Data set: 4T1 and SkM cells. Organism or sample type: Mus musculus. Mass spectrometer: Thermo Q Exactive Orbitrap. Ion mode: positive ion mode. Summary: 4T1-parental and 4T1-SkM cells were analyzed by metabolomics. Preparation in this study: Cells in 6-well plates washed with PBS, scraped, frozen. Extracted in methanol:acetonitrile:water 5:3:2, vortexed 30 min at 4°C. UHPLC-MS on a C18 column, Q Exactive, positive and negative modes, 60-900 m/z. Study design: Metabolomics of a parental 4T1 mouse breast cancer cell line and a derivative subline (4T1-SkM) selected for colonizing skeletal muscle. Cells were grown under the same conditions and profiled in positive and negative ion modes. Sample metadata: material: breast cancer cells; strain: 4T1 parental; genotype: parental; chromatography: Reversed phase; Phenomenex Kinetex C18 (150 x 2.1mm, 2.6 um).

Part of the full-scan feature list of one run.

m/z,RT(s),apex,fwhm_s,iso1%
145.170,173,2.2e3,14,-
268.263,173,1.9e3,9,-
228.958,173,1.7e3,10,-
776.558,173,1.7e3,6,-
437.193,173,1.5e3,4,-
84.911,174,2.1e3,24,-
132.066,174,1.9e3,4,-
118.527,174,1.9e3,4,-
171.076,174,1.7e3,24,-
159.970,174,1.8e3,4,-
186.987,174,1.4e3,6,-
112.896,175,1.0e4,8,-
85.067,175,2.4e3,11,-
364.357,175,2.3e3,9,-
198.017,175,2.0e3,5,-
114.030,175,1.9e3,4,-
200.165,175,1.7e3,3,-
183.020,175,1.6e3,2,-
378.321,176,4.5e4,14,19
475.325,176,1.5e4,3,31
139.123,176,2.9e3,22,-
410.848,176,2.7e3,8,-
134.530,176,2.3e3,6,-
556.442,176,2.2e3,19,-
301.141,176,2.1e3,8,-
260.897,176,2.0e3,5,-
104.053,176,1.6e3,3,-
297.242,176,1.5e3,10,-
244.191,176,1.3e4,3,-
91.006,176,9.2e3,8,-
266.842,176,2.1e3,3,-
207.124,176,2.1e3,4,-
72.044,176,1.9e3,5,-
135.092,176,1.7e3,5,-
149.082,176,1.6e3,4,-
228.196,177,2.4e4,11,13
111.066,177,1.6e3,5,-
291.193,178,2.1e3,6,-
126.093,178,1.5e3,4,-
84.057,178,1.8e4,4,-
99.092,179,2.0e3,8,-
224.992,179,2.5e3,6,-
176.106,180,1.5e3,5,-
422.347,180,1.3e4,9,25
112.063,180,2.6e3,7,-
152.017,180,2.3e3,18,-
213.983,180,1.7e3,5,-
138.066,180,1.6e3,6,-
194.139,181,2.9e3,8,-
74.060,181,3.0e4,58,-
84.057,181,2.0e4,3,-
102.055,181,6.0e3,18,-
176.143,181,5.2e3,8,-
125.107,181,4.0e3,2,-
137.107,181,3.6e3,5,-
167.101,181,3.4e3,24,-
138.017,181,2.7e3,8,-
106.039,181,2.7e3,18,-
790.535,181,2.0e3,13,-
239.118,181,2.0e3,4,-
419.315,181,1.9e3,4,-
188.130,181,1.6e3,8,-
94.065,182,1.3e4,13,-
112.896,182,1.2e4,7,-
103.095,182,1.2e4,58,-
156.042,182,1.1e4,7,-
174.938,182,8.6e3,6,-
91.006,182,7.8e3,4,-
384.347,182,7.3e3,2,-
118.123,182,6.9e3,7,-
112.087,182,5.8e3,15,-
90.507,182,5.1e3,23,-
273.167,182,4.6e3,6,-
453.167,182,4.2e3,8,-
134.096,182,3.9e3,3,-
140.068,182,3.9e3,12,-
137.025,182,3.6e3,7,-
260.897,182,3.4e3,4,-
307.188,182,3.3e3,3,-
321.146,182,3.2e3,20,-
259.152,182,3.0e3,3,-
159.028,182,2.5e3,19,-
88.087,182,2.5e3,6,-
207.124,182,2.4e3,20,-
133.076,182,2.4e3,5,-
136.048,182,2.3e3,9,-
294.939,182,2.2e3,17,-
140.143,182,2.2e3,5,-
284.331,182,2.1e3,8,-
231.928,182,1.9e3,9,-
115.069,182,1.8e3,5,-
171.185,182,1.7e3,7,-
331.209,182,1.7e3,6,-
438.378,182,1.6e3,8,-
226.216,182,1.6e3,4,-
156.138,182,1.5e3,7,-
227.154,182,1.4e3,6,-
328.321,182,3.8e3,2,-
112.519,182,2.7e3,5,-
130.123,182,1.6e3,9,-
233.111,183,5.7e3,8,-
353.121,183,1.6e3,12,-
468.389,183,1.5e3,5,-
230.248,183,1.5e3,5,-
144.982,183,3.4e5,16,4
90.977,183,5.4e4,6,-
122.924,183,3.9e4,6,-
86.096,183,3.4e4,6,-
79.990,183,3.4e4,6,-
88.112,183,2.6e4,6,-
106.951,183,2.4e4,6,-
132.003,183,1.4e4,6,-
108.081,183,1.4e4,13,-
258.899,183,1.2e4,13,-
158.964,183,9.6e3,6,-
190.912,183,9.0e3,7,-
376.218,183,8.4e3,8,-
96.922,183,8.3e3,9,-
146.118,183,7.9e3,7,-
124.923,183,6.3e3,7,-
86.060,183,5.4e3,25,-
232.896,183,4.5e3,12,-
248.870,183,4.4e3,7,-
264.844,183,4.4e3,7,-
206.886,183,4.2e3,7,-
151.123,183,3.9e3,16,-
139.915,183,3.5e3,6,-
266.842,183,2.9e3,6,-
378.900,183,2.9e3,10,-
127.123,183,2.9e3,17,-
108.949,183,2.6e3,7,-
215.089,183,2.5e3,4,-
250.867,183,2.2e3,13,-
160.133,183,2.1e3,12,-
151.087,183,2.0e3,23,-
276.871,183,1.9e3,17,-
426.822,183,1.8e3,13,-
137.116,183,1.8e3,13,-
98.060,183,1.7e3,23,-
123.941,183,1.5e3,6,-
409.183,184,4.2e4,2,22
84.057,184,1.9e4,17,-
172.115,184,1.4e4,2,-
310.310,184,9.3e3,4,-
471.105,184,8.3e3,2,-
473.102,184,5.6e3,2,-
234.170,184,3.6e3,27,-
290.847,184,2.7e3,9,-
105.104,184,2.6e3,2,-
204.087,184,2.4e3,4,-
137.071,184,2.1e3,5,-
147.977,184,2.0e3,19,-
120.056,184,1.9e3,9,-
114.128,184,1.7e3,10,-
134.530,184,1.7e3,3,-
198.128,184,3.2e3,15,-
194.096,184,3.0e3,8,-
91.006,185,1.1e4,3,-
195.123,185,5.2e3,24,-
319.224,185,3.9e3,14,-
98.071,185,3.5e3,6,-
160.965,185,3.4e3,13,-
234.894,185,2.3e3,7,-
301.141,185,2.2e3,6,-
333.203,185,2.1e3,13,-
215.125,185,2.0e3,14,-
109.522,185,2.0e3,11,-
272.222,185,1.9e3,4,-
190.902,185,1.8e3,5,-
89.071,185,1.8e3,8,-
254.247,185,1.6e3,3,-
190.159,185,1.6e3,6,-
334.295,185,3.2e5,12,20
136.022,185,2.9e4,92,-
354.319,185,9.1e3,7,26
93.057,185,5.8e3,9,-
179.064,185,3.8e3,7,-
144.102,185,3.1e3,12,-
394.874,185,3.1e3,10,-
245.136,185,2.9e3,14,-
311.314,185,2.5e3,4,-
128.143,185,2.3e3,5,-
281.247,185,2.1e3,6,-
228.958,185,2.1e3,11,-
399.308,185,1.9e3,7,-
133.105,185,1.8e3,15,-
182.018,185,1.6e3,11,-
145.122,185,1.6e3,5,-
165.114,185,1.6e3,5,-
135.067,185,1.5e3,3,-
200.164,185,1.5e3,7,-
253.178,185,1.5e3,8,-
359.240,186,4.5e4,16,-
342.336,186,7.6e3,3,-
184.112,186,7.0e3,23,-
335.198,186,3.9e3,21,-
349.177,186,3.7e3,6,-
323.162,186,2.2e3,8,-
317.115,186,2.1e3,10,-
127.050,186,1.8e3,10,-
